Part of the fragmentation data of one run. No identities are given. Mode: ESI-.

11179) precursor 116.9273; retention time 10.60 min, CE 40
99.9245[182],
100.9246[43],
116.9276[1000]

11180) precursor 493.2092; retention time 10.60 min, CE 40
78.9577[302],
152.9947[324],
217.8009[207],
227.2009[329],
228.2041[207],
255.2324[146],
257.2395[167],
267.2327[1000],
268.2363[275],
295.2637[128],
296.2668[237],
425.2570[261],
435.2492[225],
493.2073[218]

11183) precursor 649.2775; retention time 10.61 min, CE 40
78.9577[1000],
96.9685[92],
104.9525[122],
112.9842[122],
152.9944[666],
167.0101[293],
171.0052[382],
218.2125[539],
218.2381[207],
234.9980[167],
255.2352[77],
323.2201[82],
421.2334[96],
649.2778[287]

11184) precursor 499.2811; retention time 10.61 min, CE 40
68.9880[224],
78.9580[493],
105.9526[230],
127.0536[201],
152.9946[987],
158.9777[508],
227.2010[668],
253.2159[437],
254.2210[293],
267.2323[1000],
336.8235[230]

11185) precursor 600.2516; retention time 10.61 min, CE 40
78.9578[268],
112.9851[91],
140.8858[74],
152.9950[257],
196.0367[109],
217.7625[128],
217.7998[105],
218.7440[97],
267.2328[1000],
279.2332[144],
376.7637[81],
464.2787[562],
497.2546[97],
532.2668[166]

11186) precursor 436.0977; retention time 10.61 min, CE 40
78.9578[121],
110.9839[89],
167.0104[113],
185.0209[32],
267.2330[1000],
268.2362[573]

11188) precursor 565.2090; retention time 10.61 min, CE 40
78.9580[1000],
110.9840[260],
152.9947[563],
164.9257[437],
167.0106[401],
217.8368[421],
217.8743[833],
224.8061[353],
224.8280[320],
267.2343[298],
268.9747[386],
371.9227[266],
387.1616[277],
519.2048[918]

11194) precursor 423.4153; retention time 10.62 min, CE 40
78.9577[107],
110.9839[80],
167.0104[97],
185.0212[25],
255.2328[1000],
256.2353[31]

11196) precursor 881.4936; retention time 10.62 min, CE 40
78.9576[227],
110.9839[145],
152.9955[31],
167.0104[141],
185.0208[37],
255.2324[891],
256.2361[32],
267.2327[1000],
268.2356[38],
423.2508[586],
435.2508[595],
435.3163[45],
436.2536[34],
881.4919[120]

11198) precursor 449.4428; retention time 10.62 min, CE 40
78.9578[26],
110.9838[26],
185.0210[30],
281.2487[1000],
282.2516[55]

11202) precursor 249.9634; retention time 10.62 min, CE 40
76.1078[69],
79.9562[130],
110.1465[71],
112.9842[1000],
113.9878[901],
205.1588[77]

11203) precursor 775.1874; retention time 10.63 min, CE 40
78.9580[106],
110.9846[59],
112.9843[512],
167.0112[118],
180.9718[43],
205.1594[109],
248.9604[61],
267.2326[1000],
310.9541[41],
435.2519[270],
503.2371[409],
577.7579[48],
590.9957[43],
694.3274[49]

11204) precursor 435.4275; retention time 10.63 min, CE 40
78.9578[74],
110.9840[59],
167.0104[77],
185.0208[24],
267.2329[1000],
268.2361[57]

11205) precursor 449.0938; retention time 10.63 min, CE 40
78.9577[25],
110.9838[25],
185.0208[29],
281.2484[1000],
282.2514[21]

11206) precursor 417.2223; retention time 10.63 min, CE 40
78.9578[116],
112.9841[521],
144.1817[107],
201.1267[123],
267.2337[119],
281.2481[1000],
310.7328[125],
349.2356[920],
377.3036[121]

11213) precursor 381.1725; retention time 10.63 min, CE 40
78.9578[663],
96.9686[54],
99.9244[576],
100.9330[59],
115.9193[282],
116.9271[903],
152.9945[1000],
171.0072[59],
219.1772[54],
243.7225[57],
321.1977[56],
322.1183[56],
340.9851[64],
381.1678[709]

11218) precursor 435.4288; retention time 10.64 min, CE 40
78.9577[83],
110.9839[66],
167.0103[72],
185.0209[24],
267.2330[1000],
268.2363[53]

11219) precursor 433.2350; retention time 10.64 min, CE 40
78.9577[642],
110.9840[1000],
217.7631[638],
217.7889[120],
265.2175[161],
267.2321[156],
347.7674[58],
412.3393[57],
419.0659[67]

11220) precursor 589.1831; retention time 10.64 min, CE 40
78.9579[28],
100.9320[37],
112.9843[1000],
115.9194[186],
116.9274[63],
130.9428[126],
152.9946[30],
180.9720[183],
217.7693[50],
218.7846[37],
218.8072[28],
248.9600[513],
316.9474[257],
384.9358[37]

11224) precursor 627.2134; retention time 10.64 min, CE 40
78.9577[110],
110.9841[67],
112.9841[163],
167.0100[145],
218.2523[85],
234.9979[24],
255.2014[27],
255.2325[1000],
255.2635[27],
256.2366[39],
423.2515[556],
424.2529[27],
425.0779[22],
491.2380[330]

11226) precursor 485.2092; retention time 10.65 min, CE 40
50.9505[117],
55.0027[116],
67.8889[115],
78.9583[132],
112.9845[872],
125.0752[117],
218.8974[196],
218.9227[828],
281.2485[846],
349.2343[1000],
468.3690[125]

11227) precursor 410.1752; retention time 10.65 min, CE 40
78.9575[158],
99.9245[546],
107.9037[92],
115.9198[275],
116.9273[414],
206.8980[135],
218.1741[1000],
274.8836[146],
275.1472[94],
281.2489[113],
384.1988[289],
385.2032[110],
410.1772[125]

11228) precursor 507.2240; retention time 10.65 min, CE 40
78.9577[215],
110.9842[88],
152.9951[77],
167.0109[110],
253.2157[68],
255.2330[109],
267.2328[135],
268.2374[129],
281.2487[1000],
334.0266[57],
361.2394[56],
375.1629[72],
449.2692[230],
507.2243[354]

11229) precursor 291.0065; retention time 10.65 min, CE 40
78.9575[418],
86.9850[354],
112.9843[1000],
152.9940[722],
154.9725[285],
166.9920[428],
186.9982[398],
207.0041[278],
250.9932[296],
253.2171[478]

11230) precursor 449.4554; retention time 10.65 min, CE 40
78.9578[33],
110.9839[25],
185.0213[27],
281.2486[1000],
282.2516[54]

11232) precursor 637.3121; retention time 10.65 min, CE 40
78.9577[1000],
152.9944[974],
267.2339[303],
269.0093[151],
479.9248[190]

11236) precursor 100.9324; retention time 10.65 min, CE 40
83.9294[6],
85.9996[19],
100.9322[1000]

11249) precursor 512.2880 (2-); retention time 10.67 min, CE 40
78.9578[140],
152.9946[316],
253.2173[52],
267.2327[1000],
268.2351[72],
387.1733[21],
512.2881[278],
603.3468[54],
757.3462[107],
758.3462[21]

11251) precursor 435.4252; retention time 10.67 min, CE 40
78.9578[68],
110.9839[62],
167.0104[76],
185.0213[24],
267.2329[1000],
268.2358[69]

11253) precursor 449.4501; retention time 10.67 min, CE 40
78.9577[32],
110.9839[26],
185.0210[29],
281.2485[1000],
282.2517[52]

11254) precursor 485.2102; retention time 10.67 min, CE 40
112.9842[942],
151.8067[164],
152.9937[168],
224.8102[277],
224.8327[200],
238.8312[160],
259.0434[186],
281.2491[837],
349.2340[1000]

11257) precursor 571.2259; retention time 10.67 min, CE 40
78.9578[81],
110.9839[70],
112.9843[50],
167.0104[88],
217.8187[27],
218.7930[23],
267.2327[1000],
268.2361[41],
435.2513[482],
503.2379[216]

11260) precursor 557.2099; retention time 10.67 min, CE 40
78.9577[295],
110.9747[213],
148.9555[219],
152.9946[313],
216.9403[83],
247.2904[89],
253.2168[1000],
267.2332[199],
268.2353[161],
283.1129[141],
352.9181[156],
368.3511[83],
421.2345[673],
489.2227[179]

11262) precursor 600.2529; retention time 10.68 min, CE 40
52.0008[74],
77.0686[74],
78.9577[235],
152.9943[156],
195.1592[80],
267.2327[1000],
279.2335[175],
292.1400[74],
464.2762[455],
532.2673[94]

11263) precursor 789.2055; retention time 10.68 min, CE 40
78.9578[60],
112.9844[510],
180.9711[80],
183.9478[59],
281.2479[1000],
344.0939[62],
401.4059[64],
449.2691[246],
458.0632[66],
517.2549[370],
623.2122[62],
751.7360[64]

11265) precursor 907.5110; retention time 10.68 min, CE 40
78.9578[167],
110.9841[98],
167.0106[120],
185.0223[89],
224.8109[44],
224.8319[54],
244.1817[38],
267.2323[882],
281.2484[1000],
435.2488[428],
449.2669[382],
514.4131[46],
907.5116[157]

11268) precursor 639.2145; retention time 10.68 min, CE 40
78.9577[107],
110.9837[62],
112.9844[185],
167.0105[107],
185.0213[29],
219.2268[66],
219.2525[24],
267.2327[1000],
268.2363[45],
335.2195[23],
435.2510[498],
436.2556[28],
503.2393[296]

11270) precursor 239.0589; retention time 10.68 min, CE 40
74.9893[74],
91.0209[98],
102.9555[373],
112.9840[29],
149.0082[28],
206.9960[27],
223.0277[1000],
224.0285[50]

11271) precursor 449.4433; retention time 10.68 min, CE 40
78.9577[32],
110.9840[21],
185.0212[30],
281.2486[1000],
282.2517[54]

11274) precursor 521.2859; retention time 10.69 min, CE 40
78.9577[23],
112.9843[1000],
152.9945[28],
180.9719[137],
248.9600[381],
293.2485[142],
316.9470[134],
521.2886[62]

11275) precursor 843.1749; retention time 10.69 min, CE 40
78.9579[78],
112.9844[988],
167.0103[151],
168.1346[67],
180.9721[141],
219.8843[353],
248.9596[228],
267.2325[1000],
275.1198[67],
435.2518[241],
486.1868[69],
503.2398[442],
567.0788[64],
571.2260[133]

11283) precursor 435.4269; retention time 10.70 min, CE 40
78.9578[85],
110.9839[62],
167.0105[85],
185.0212[24],
267.2330[1000],
268.2360[55]

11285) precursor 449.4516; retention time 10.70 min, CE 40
78.9577[28],
110.9840[25],
185.0210[29],
281.2486[1000],
282.2512[62]

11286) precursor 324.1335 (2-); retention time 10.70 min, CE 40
78.9580[164],
80.4196[114],
139.9894[117],
152.9947[1000],
219.4524[128],
237.1398[113],
256.2364[139],
267.2325[726],
303.4454[265],
304.9837[187],
381.0318[133],
395.9977[122],
481.8446[123],
549.1368[120]

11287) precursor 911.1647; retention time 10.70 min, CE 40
78.9578[117],
112.9843[1000],
167.0105[144],
180.9720[177],
224.8072[92],
224.8299[112],
248.9601[257],
267.2325[983],
316.9490[95],
435.2527[172],
446.9294[100],
503.2405[223],
571.2269[83],
639.2125[110]

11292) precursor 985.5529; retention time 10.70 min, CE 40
78.9577[664],
96.9682[50],
98.1041[23],
112.9843[33],
152.9946[1000],
227.2005[271],
267.2323[252],
268.2333[32],
292.0585[27],
520.2684[164],
560.2980[148],
831.2337[26],
985.5536[271]

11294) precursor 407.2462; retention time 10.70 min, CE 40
78.9577[526],
147.0838[65],
152.9947[1000],
162.9674[31],
253.2171[42],
272.7179[38],
363.1844[986],
364.1844[45]

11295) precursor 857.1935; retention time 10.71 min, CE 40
112.9843[761],
116.9380[83],
179.9086[74],
180.9716[80],
248.9604[189],
281.2482[1000],
449.2661[112],
517.2525[460],
591.9197[75]

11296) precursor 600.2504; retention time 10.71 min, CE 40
68.0765[88],
78.9577[245],
197.0995[87],
217.7460[137],
267.2333[1000],
464.2780[519],
499.5285[92],
532.2637[158]

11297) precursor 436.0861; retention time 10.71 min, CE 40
78.9577[134],
110.9839[101],
167.0104[114],
185.0211[38],
267.2328[1000],
268.2362[702]

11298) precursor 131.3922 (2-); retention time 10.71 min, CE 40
100.9323[395],
101.9325[49],
113.9251[26],
115.9195[1000],
116.9194[129]

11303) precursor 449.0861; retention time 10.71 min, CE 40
78.9577[28],
110.9840[24],
185.0209[26],
281.2485[1000],
282.2510[20]

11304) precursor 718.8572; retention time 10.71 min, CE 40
146.9600[365],
174.9550[1000],
197.1469[72],
242.9426[168],
310.9304[200],
378.9187[308],
407.3071[81],
466.3529[72],
473.9963[83],
582.1794[71]

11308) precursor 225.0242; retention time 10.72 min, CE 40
81.0133[79],
89.0231[101],
92.9945[89],
117.8740[86],
192.0943[84],
199.9885[79],
204.9893[342],
218.2319[690],
225.0259[1000]

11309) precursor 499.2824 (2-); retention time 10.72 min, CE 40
78.9578[437],
130.9816[227],
147.9947[180],
152.9940[806],
158.9768[601],
218.2055[651],
218.2127[659],
224.8303[219],
226.9651[174],
227.2005[678],
242.6025[184],
267.2332[1000],
387.9315[176],
499.2789[366]

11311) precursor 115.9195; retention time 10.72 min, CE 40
99.9245[243],
100.9247[14],
115.9196[1000]

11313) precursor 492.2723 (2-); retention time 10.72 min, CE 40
78.9578[247],
152.9947[421],
167.0102[53],
196.0367[57],
227.2010[768],
255.2326[153],
256.2360[432],
267.2327[1000],
268.2359[51],
295.2638[449],
424.2526[439],
492.2763[383],
717.3157[79],
757.3555[77]

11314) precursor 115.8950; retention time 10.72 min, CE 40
99.9246[1000],
100.9246[61]

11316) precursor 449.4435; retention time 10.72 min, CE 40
78.9577[31],
110.9840[23],
185.0210[29],
281.2486[1000],
282.2513[58]

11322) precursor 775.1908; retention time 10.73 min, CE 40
78.9576[105],
86.0650[116],
110.9836[79],
112.9844[429],
167.0098[167],
205.1591[1000],
206.1626[355],
217.8937[109],
217.9201[365],
248.9604[74],
267.2325[874],
435.2516[221],
503.2393[361],
718.5309[132]

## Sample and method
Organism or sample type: Edwardsiella tarda
MS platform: Agilent 6470A
Time: 5 h
Strain: ATCC 15947
Material: Bacterial cells
Medium: M9 minimal medium
Treatment: control (no arginine)
Sample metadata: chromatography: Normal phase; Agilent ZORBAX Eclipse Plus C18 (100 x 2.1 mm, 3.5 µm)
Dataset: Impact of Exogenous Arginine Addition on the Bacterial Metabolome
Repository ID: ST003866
